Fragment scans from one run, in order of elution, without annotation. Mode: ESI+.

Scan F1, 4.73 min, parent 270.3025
270.302=100 186.203=28 84.930=4 97.963=4 91.027=3 160.900=2 184.186=2 187.210=2 132.906=2 226.238=2

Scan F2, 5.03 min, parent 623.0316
623.031=100 540.004=86 477.985=32 558.015=27 475.991=21 393.964=18 455.982=14 413.971=12 415.966=12 331.944=10 541.008=8 351.951=8 289.930=6 457.978=5

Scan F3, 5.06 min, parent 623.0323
623.032=100 540.004=90 477.986=35 558.015=26 393.964=21 475.991=20 455.983=16 413.970=12 415.967=11 331.943=11 541.008=9 351.951=9 457.979=6 289.930=5

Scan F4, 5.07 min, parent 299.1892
186.204=100 158.904=21 187.208=20 214.901=19 171.094=18 186.902=13 121.077=12 248.909=12 241.145=11 250.914=11 131.060=11 157.081=11 95.057=10 84.930=10

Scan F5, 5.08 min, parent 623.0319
623.032=100 540.004=83 477.986=31 558.015=28 393.964=17 475.990=16 455.983=15 415.966=12 413.971=11 331.944=8 541.005=8 351.952=6 457.979=5 289.931=4

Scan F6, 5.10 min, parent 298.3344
298.335=100 186.203=39 232.907=14 254.266=9 140.894=8 158.908=7 296.280=7 157.078=6 211.903=6 214.904=6 186.902=6 250.925=6 199.090=6 206.922=6

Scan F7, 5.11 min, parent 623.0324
623.032=100 540.004=89 477.985=30 558.016=26 393.963=20 475.988=18 455.983=14 413.971=12 415.964=10 351.951=9 331.943=9 541.005=8 289.931=6 373.955=4

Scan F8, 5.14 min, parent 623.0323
623.031=100 540.004=87 477.985=35 558.015=28 393.964=19 475.989=19 455.984=18 413.970=12 541.006=11 415.967=11 331.943=10 351.951=8 457.979=5 289.931=5

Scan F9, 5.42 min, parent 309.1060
309.105=100 178.983=18 273.102=16 160.970=13 196.994=13 249.030=12 253.076=11 271.084=11 213.006=10 231.018=8 199.023=7 187.023=7 215.008=7 235.062=6

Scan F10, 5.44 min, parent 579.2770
309.105=100 327.116=53 310.109=19 328.120=12 311.110=2

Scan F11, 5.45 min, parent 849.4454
309.105=100 327.116=54 310.108=19 328.120=10 311.110=3

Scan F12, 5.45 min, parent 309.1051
309.105=100 178.981=25 160.969=25 196.993=19 255.091=18 273.103=17 249.027=12 141.047=11 231.018=11 122.986=10 223.013=10 104.974=10 271.088=10 129.045=10

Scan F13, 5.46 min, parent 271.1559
155.063=100 169.081=83 141.047=80 129.045=51 131.060=36 143.062=34 183.097=33 211.131=33 91.025=32 117.044=32 167.065=29 154.055=27 128.037=25 153.048=25

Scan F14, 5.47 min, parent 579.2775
309.105=100 327.116=59 310.109=20 328.120=12 273.102=2 311.110=2

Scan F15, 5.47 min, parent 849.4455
309.105=100 327.116=62 310.109=23 328.120=12

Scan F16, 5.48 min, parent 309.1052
309.105=100 160.968=25 196.993=22 249.030=22 178.982=21 122.986=15 273.102=14 271.088=13 155.063=12 253.077=12 217.035=10 231.023=9 233.032=9 141.047=9

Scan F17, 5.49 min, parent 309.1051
309.106=100 160.970=22 104.974=19 273.101=18 213.007=16 196.994=16 178.982=15 255.092=10 199.025=10 271.083=9 217.034=9 88.940=8 181.013=8 231.021=8

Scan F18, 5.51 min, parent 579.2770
309.105=100 327.116=43 310.109=18 328.121=10 311.108=3 273.101=2

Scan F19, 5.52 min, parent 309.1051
309.106=100 178.981=37 160.970=28 273.104=22 196.995=21 268.287=19 249.026=16 217.033=12 155.064=12 275.047=11 104.972=11 224.926=10 71.918=10 213.007=10

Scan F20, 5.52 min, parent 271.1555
155.063=100 141.047=57 169.080=51 129.045=45 131.062=30 143.061=26 154.056=23 157.081=21 167.064=20 117.043=19 91.024=19 153.048=17 211.129=17 173.076=16

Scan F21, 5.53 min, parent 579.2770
309.105=100 327.116=43 310.108=24 315.120=10 328.121=5 457.079=4 489.142=3

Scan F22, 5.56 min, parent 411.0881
411.086=100 209.008=6 206.911=4 309.103=4 228.009=4 333.875=4

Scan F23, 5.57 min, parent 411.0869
411.087=100 119.059=4 309.097=4 132.946=4 188.898=4 224.918=3

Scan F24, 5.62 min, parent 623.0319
623.032=100 540.004=78 477.986=32 558.014=29 393.964=18 475.989=17 455.982=15 413.971=11 331.945=11 415.966=9 541.007=9 289.931=7 351.950=6 457.978=4

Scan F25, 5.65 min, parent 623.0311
623.032=100 540.004=89 477.986=35 558.016=32 393.963=19 475.990=18 455.983=16 413.970=15 415.966=13 541.008=10 351.950=8 331.944=8 289.932=6 457.976=5

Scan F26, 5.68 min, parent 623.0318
623.031=100 540.004=89 477.985=34 558.016=29 393.965=19 475.990=19 455.983=18 415.966=12 413.969=12 541.006=12 351.951=10 331.945=9 289.932=6 457.977=5

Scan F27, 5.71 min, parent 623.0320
623.031=100 540.004=87 477.985=30 558.015=27 393.965=19 475.990=17 455.983=16 415.966=11 541.007=11 331.943=10 413.970=10 351.950=6 289.932=6 457.979=5

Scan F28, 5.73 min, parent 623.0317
623.032=100 540.004=91 477.986=35 558.014=26 475.990=20 393.963=19 455.983=15 415.968=14 413.971=13 541.006=12 331.943=9 351.951=8 289.931=5 353.945=5

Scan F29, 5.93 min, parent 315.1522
315.152=100 97.939=5 225.064=4 185.029=4 179.018=3 110.949=3 118.991=3 197.029=3 167.017=3 203.042=3 215.041=3 128.962=3 104.974=3 207.053=2

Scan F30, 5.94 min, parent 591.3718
315.152=100 333.164=28 316.156=21 334.166=6 317.155=2

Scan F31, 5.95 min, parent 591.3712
315.152=100 333.164=32 316.156=20 334.167=6 317.157=2

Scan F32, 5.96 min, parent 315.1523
315.153=100 97.940=6 197.030=5 128.962=4 110.949=4 122.986=4 243.075=4 145.077=3 207.050=3 185.029=3 118.991=3 157.079=3 137.004=3 225.062=3

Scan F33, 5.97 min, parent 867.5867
315.153=100 333.163=27 316.154=15 334.169=7 317.160=3 319.147=2 321.165=2

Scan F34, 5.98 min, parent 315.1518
315.153=100 133.075=13 161.073=12 93.042=9 131.061=9 183.099=8 95.055=8 198.035=8 119.060=8 105.045=7 145.077=7 91.027=7 107.058=7 243.072=6

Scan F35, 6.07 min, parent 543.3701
309.162=100 291.152=43 327.174=30 310.168=18 292.156=5 328.181=4 283.250=2

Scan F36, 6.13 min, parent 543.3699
309.163=100 291.152=30 310.166=18 327.172=13 292.154=5 311.169=4 328.176=3

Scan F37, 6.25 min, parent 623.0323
623.032=100 540.004=81 477.984=29 558.016=25 475.990=20 393.963=17 455.981=15 413.970=13 415.967=11 331.943=9 541.005=8 351.951=8 289.932=6 457.983=5

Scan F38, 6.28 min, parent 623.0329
623.032=100 540.004=87 477.985=32 558.016=26 393.964=20 475.990=17 455.983=16 413.972=13 331.944=10 541.004=9 415.967=8 351.949=8 289.931=5 457.977=5

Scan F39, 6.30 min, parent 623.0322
623.031=100 540.004=81 477.985=34 558.015=27 393.964=22 475.989=18 455.983=18 415.968=11 413.970=9 541.005=9 331.944=7 351.953=6 289.932=5 457.977=5

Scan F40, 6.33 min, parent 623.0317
623.031=100 540.003=91 477.985=33 558.016=30 475.990=23 393.963=19 455.982=16 413.972=14 541.007=12 415.967=12 331.944=11 351.951=9 457.979=6 289.931=6

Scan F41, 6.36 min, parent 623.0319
623.031=100 540.003=80 477.985=31 558.014=24 475.989=16 393.963=15 455.983=14 415.966=12 413.971=11 541.008=9 331.942=8 351.951=6 457.980=5 289.931=4

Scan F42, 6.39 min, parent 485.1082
485.109=100 130.977=3

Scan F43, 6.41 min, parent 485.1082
485.108=100

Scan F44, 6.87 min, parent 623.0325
623.031=100 540.004=88 477.985=34 558.014=28 393.964=22 475.989=18 455.982=16 415.967=14 413.971=12 331.944=11 541.006=10 289.931=8 351.951=6 457.979=6

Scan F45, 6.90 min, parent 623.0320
623.031=100 540.004=92 477.985=31 558.015=27 475.990=18 393.963=16 455.982=16 415.967=12 413.972=11 331.944=10 541.006=9 351.952=7 457.977=6 353.948=6

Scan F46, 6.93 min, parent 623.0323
623.033=100 540.004=82 477.985=33 558.016=29 393.965=18 475.990=17 455.983=16 413.972=12 331.943=10 541.007=9 415.966=9 351.953=6 289.932=6 478.990=6

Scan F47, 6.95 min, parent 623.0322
623.032=100 540.005=80 477.986=32 558.015=26 475.991=21 393.963=20 455.984=17 541.005=11 415.967=11 413.969=10 331.942=9 351.948=6 287.935=5 457.978=5

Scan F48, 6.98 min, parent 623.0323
623.032=100 540.003=82 477.985=35 558.015=29 393.964=20 475.988=16 455.984=15 415.967=12 413.971=10 331.944=10 541.007=9 351.950=7 457.980=6 289.930=6

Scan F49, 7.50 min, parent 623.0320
623.032=100 540.004=86 477.986=30 558.016=27 475.990=20 393.964=18 455.983=15 413.971=12 415.965=12 331.944=10 541.007=10 351.951=7 289.929=6 457.981=5

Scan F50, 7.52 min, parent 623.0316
623.031=100 540.004=83 558.014=31 477.985=31 393.964=20 475.990=19 455.983=15 413.969=12 415.965=12 331.944=10 541.006=10 351.952=7 289.931=6 457.978=5

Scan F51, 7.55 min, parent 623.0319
623.032=100 540.004=86 477.986=34 558.014=27 455.982=20 475.989=18 393.964=16 415.966=15 331.944=11 413.970=11 541.007=9 351.949=6 289.932=6 457.979=5

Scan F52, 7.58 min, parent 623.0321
623.032=100 540.003=84 477.985=36 558.017=26 475.990=18 455.983=17 393.964=16 415.966=13 413.972=12 331.944=10 541.008=9 351.951=9 289.932=7 269.924=5

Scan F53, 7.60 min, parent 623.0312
623.031=100 540.004=73 477.985=33 558.015=29 475.990=19 393.964=19 455.982=16 415.966=10 541.003=9 413.970=9 331.943=9 351.953=7 478.986=5 289.933=5

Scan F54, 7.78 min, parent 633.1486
633.150=100 184.867=7 158.942=3 362.845=2 284.805=2

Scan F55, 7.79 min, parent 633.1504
633.150=100 184.869=3 226.935=2 346.778=2 357.066=1 225.027=1 294.852=1 344.756=1 352.793=1 356.058=1 284.803=1

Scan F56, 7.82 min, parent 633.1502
633.149=100 357.060=2 184.868=2 356.058=1 301.051=1 346.776=1 355.066=1 373.085=1 299.048=1 225.048=1 223.054=1 224.050=1 294.852=1

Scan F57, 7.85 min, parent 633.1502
633.148=100 226.866=9 184.869=7 357.062=6 252.861=4 128.930=4 80.917=3 244.828=3 175.015=3 362.842=3 294.856=3 346.767=3 158.940=3 342.760=3

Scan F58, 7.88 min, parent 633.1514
633.151=100 184.871=14 294.853=13 284.804=6 158.942=5 226.935=5 82.915=4 190.886=4

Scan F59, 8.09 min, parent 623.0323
623.031=100 540.004=87 477.984=34 558.015=32 475.989=21 455.982=19 393.964=19 413.969=14 415.967=12 331.943=10 541.005=10 351.953=7 457.981=6 289.928=6

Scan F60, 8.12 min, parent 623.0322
623.033=100 540.005=91 477.985=35 558.015=29 475.990=22 393.965=21 455.982=17 413.970=13 541.005=10 415.967=10 331.944=10 289.931=9 351.951=9 457.979=6

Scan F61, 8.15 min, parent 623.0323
623.031=100 540.004=91 477.983=31 558.013=28 393.962=20 475.989=19 455.983=17 413.970=16 415.967=12 541.007=10 331.944=9 289.931=6 457.979=6 351.950=6

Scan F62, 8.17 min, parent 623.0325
623.031=100 540.005=85 477.985=33 558.016=29 475.988=21 393.963=20 455.981=16 415.967=14 413.970=12 541.006=9 331.943=9 351.950=7 457.979=6 478.980=4

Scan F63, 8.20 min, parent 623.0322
623.032=100 540.004=80 477.986=32 558.015=28 475.991=19 393.963=18 455.982=16 413.970=11 331.944=9 415.968=9 541.008=8 351.952=8 289.931=7 353.948=6

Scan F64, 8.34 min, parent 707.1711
707.171=100 284.806=4 184.870=4 357.054=3 446.707=2 358.063=2 373.085=2 339.188=1 543.227=1 355.071=1 552.321=1 302.826=1 571.030=1 368.787=1

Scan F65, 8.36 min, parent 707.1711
707.171=100 357.060=2 284.800=2 184.869=1 361.022=1 301.047=1 356.060=1 447.701=1 373.086=1 268.981=1 346.776=1 362.023=1 359.025=1 355.060=1

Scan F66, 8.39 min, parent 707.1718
707.170=100 284.801=17 184.871=13 200.935=13 346.778=12 299.052=9 185.874=7 107.938=6 504.671=6 342.764=5 446.706=5 357.052=5 371.150=5

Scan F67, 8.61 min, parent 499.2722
499.270=100 184.870=24 284.801=13 162.886=9 226.937=8 252.859=6 285.803=6 346.784=4 190.883=4 158.938=3 90.949=3

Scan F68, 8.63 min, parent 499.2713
499.271=100 184.869=24 284.799=9 162.885=7 158.943=5 226.934=4 252.864=4 80.918=4 346.777=4 90.948=3 107.944=3 285.801=2 339.179=2 185.867=2

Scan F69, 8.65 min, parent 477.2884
253.027=100 309.092=40 365.159=35 184.870=24 254.031=15 80.918=14 147.094=10 366.163=9 158.940=8 383.175=8 461.256=7 251.036=6 327.102=6 172.967=5

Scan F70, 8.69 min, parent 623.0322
623.032=100 540.004=80 477.986=33 558.017=24 475.990=18 455.981=18 393.964=17 415.966=13 413.971=11 541.008=11 331.943=9 351.950=5 289.929=5 457.979=4

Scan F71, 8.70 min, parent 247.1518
124.062=100 148.064=20 125.065=10 189.097=7 165.091=6 164.063=5 107.032=5

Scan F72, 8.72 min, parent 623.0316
623.032=100 540.003=90 477.985=34 558.015=31 475.989=25 455.983=17 393.963=14 413.969=14 331.944=11 415.966=10 541.005=10 351.950=6 289.931=6 478.982=5

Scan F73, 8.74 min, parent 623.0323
623.032=100 540.003=77 477.985=33 558.015=28 475.989=20 393.963=19 455.982=15 415.966=13 413.969=10 541.005=8 351.952=8 331.945=8 289.933=6 125.967=4

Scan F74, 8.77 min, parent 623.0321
623.032=100 540.004=86 558.016=36 477.984=31 475.990=20 393.965=20 455.981=19 413.971=12 331.943=12 415.965=11 541.007=9 351.950=8 457.980=6 289.932=6

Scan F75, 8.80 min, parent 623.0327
623.032=100 540.004=97 477.985=35 558.016=32 393.965=26 475.989=23 455.983=19 413.971=15 415.964=13 331.944=12 541.008=9 351.952=9 289.931=8 457.979=7

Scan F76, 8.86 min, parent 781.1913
781.191=100 355.060=4 357.060=3 284.803=2 223.047=2 356.061=2 299.052=2 226.940=2 107.940=2 184.870=2 361.017=1 429.088=1 359.015=1 360.025=1

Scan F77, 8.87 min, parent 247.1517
124.061=100 148.067=25 125.064=16 230.877=7 107.038=6 149.068=5

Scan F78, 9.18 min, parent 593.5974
310.300=100 327.326=30 311.304=23 309.315=23 328.328=7 90.949=6 593.594=5 184.867=3 312.304=3 352.791=3 284.801=3 342.766=3 346.777=2 590.422=2

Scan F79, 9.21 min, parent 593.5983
310.300=100 327.327=27 311.305=22 309.316=18 593.597=6 328.333=5 312.308=4 158.942=4 90.949=3 284.801=3 218.903=2 184.871=2 320.847=2

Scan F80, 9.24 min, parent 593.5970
310.300=100 327.327=33 311.303=31 309.316=26 593.593=8 328.329=5 284.804=5 190.886=5 184.870=4 283.270=3 252.863=3 312.304=3 320.848=3 160.995=2

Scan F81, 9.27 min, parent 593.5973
310.299=100 327.327=28 309.316=22 311.302=20 593.598=7 328.332=5 190.881=4 90.948=4 346.775=3 282.267=3 338.331=3 184.868=3 591.385=3 107.941=2

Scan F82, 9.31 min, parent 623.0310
623.033=100 540.004=88 477.984=37 558.015=35 475.991=19 455.981=19 393.963=17 415.967=13 541.006=13 331.943=13 413.969=11 351.952=7 289.930=6 478.984=5

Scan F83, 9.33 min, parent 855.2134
855.210=100 355.059=18 158.947=13 226.937=12 216.906=12 223.050=12 284.802=8 190.881=8 107.939=7 352.798=7 357.061=7 356.058=5 342.757=5 90.946=5

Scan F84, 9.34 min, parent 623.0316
623.032=100 540.002=71 558.014=25 477.984=24 475.987=17 455.982=14 393.963=14 415.965=11 413.969=11 331.946=7 541.008=7 289.932=6 373.955=6 125.966=5

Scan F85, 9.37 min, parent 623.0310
623.031=100 540.004=85 558.015=37 477.986=31 475.990=21 393.963=19 455.985=18 413.970=18 351.951=8 415.970=7 541.008=7 331.944=6 290.919=5 216.908=5

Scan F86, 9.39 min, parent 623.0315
623.032=100 540.004=81 477.986=25 558.014=22 475.989=18 455.981=15 413.969=13 393.966=12 415.966=11 289.930=10 457.978=7 331.946=7 351.951=6 541.010=6

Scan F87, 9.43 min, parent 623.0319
623.031=100 540.004=89 477.985=32 558.015=29 393.963=20 475.987=19 455.985=12 415.966=9 413.966=7 541.008=7 331.942=7 351.950=7 353.944=7 478.983=5

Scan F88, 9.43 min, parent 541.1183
541.119=100 301.046=4 283.036=3 299.050=3 300.053=3 417.028=2 90.949=2 302.049=2 167.034=1 345.964=1 282.037=1 282.261=1 283.268=1 239.077=1

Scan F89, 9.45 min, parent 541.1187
541.118=100 301.049=5 300.050=4 299.047=3 167.036=3 283.037=2 281.039=2 302.046=2 149.022=2 417.026=1 361.014=1 184.869=1 499.263=1 90.949=1

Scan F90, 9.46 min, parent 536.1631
299.051=100 281.040=40 167.035=36 149.022=36 300.051=33 344.968=25 147.043=24 415.030=17 359.016=17 282.269=16 282.043=16 225.025=13 326.956=12 283.036=11

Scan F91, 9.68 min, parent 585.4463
282.266=100 226.937=64 585.444=51 216.906=45 90.948=43 299.292=30 184.870=28 281.280=26 583.278=19 158.943=18 537.530=17 583.488=16 170.946=15 80.916=14

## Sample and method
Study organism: Rivulariaceae
Instrument: maXis
Study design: Extracts and solid-phase extraction (SPE) fractions of cyanobacteria (Rivulariaceae) were analysed by LC-MS/MS for molecular networking. The runs include crude extracts, SPE fractions, methanol blanks and QC samples; no treatment comparison is designed.
Sample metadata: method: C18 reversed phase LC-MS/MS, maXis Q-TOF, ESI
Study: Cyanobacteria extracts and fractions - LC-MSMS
